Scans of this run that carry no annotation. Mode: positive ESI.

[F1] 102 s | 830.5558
{"peak_mz": [744.5867, 184.0792, 603.5555, 732.5750], "RelativeIntensity": [999, 465, 58, 35]}

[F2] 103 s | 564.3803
{"peak_mz": [133.0900, 89.0592, 177.1218, 45.0353, 67.0575, 67.9072, 87.0625, 93.0607, 94.0667, 121.1074], "RelativeIntensity": [999, 500, 300, 200, 200, 200, 200, 200, 200, 200]}

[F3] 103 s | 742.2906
{"peak_mz": [601.5478, 184.0773, 683.4272, 600.5280, 162.9606, 599.5331], "RelativeIntensity": [999, 675, 96, 40, 29, 29]}

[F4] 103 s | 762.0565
{"peak_mz": [184.0792, 185.0836, 621.5096, 186.0829, 86.0975, 742.5671], "RelativeIntensity": [999, 209, 73, 52, 31, 23]}

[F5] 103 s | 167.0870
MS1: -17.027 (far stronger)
{"peak_mz": [150.0600, 122.0650, 94.0666, 67.0563, 149.0768, 121.0795, 95.0519, 53.0384, 80.0486, 81.0349], "RelativeIntensity": [999, 915, 714, 498, 300, 192, 154, 115, 115, 115]}

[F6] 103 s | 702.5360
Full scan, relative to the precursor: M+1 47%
{"peak_mz": [184.0791, 702.5381, 561.5082], "RelativeIntensity": [999, 527, 51]}

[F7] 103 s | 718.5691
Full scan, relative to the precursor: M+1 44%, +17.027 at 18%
{"peak_mz": [184.0809, 718.5715], "RelativeIntensity": [999, 741]}

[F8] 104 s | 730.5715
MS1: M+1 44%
{"peak_mz": [184.0809, 730.5710], "RelativeIntensity": [999, 796]}

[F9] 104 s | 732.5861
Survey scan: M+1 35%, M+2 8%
{"peak_mz": [184.0809, 732.5856], "RelativeIntensity": [999, 841]}

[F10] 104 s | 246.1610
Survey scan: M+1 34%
{"peak_mz": [55.0561, 57.0712, 58.9960, 76.0228, 81.0716, 83.0871, 46.0367, 73.0119, 87.0336, 88.0197], "RelativeIntensity": [999, 999, 999, 999, 999, 999, 500, 500, 500, 500]}

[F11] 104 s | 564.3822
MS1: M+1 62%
{"peak_mz": [89.0617, 133.0915, 221.1441, 400.0182, 547.3356, 74.9836, 87.0454, 142.1631, 143.9465, 175.0962], "RelativeIntensity": [999, 666, 333, 333, 333, 166, 166, 166, 166, 166]}

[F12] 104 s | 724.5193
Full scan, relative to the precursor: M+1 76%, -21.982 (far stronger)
{"peak_mz": [724.5210, 583.4887, 184.0791, 299.2693, 541.4203, 543.8756, 630.1719, 665.4482, 50.0322, 62.9528], "RelativeIntensity": [999, 397, 298, 198, 198, 198, 198, 198, 99, 99]}

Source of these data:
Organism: Homo sapiens
Acquired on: ABI Sciex 6600 TripleTOF
Preparation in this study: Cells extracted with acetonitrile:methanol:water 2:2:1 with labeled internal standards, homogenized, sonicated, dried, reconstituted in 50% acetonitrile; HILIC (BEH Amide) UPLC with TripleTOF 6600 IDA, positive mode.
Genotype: wild type
Material: breast cancer cells
Strain: MCF-7
This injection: chromatography: Reversed phase; ACQUITY UPLC BEH Amide (100 x 2.1mm,1.7um); treatment: Wild-type
Title: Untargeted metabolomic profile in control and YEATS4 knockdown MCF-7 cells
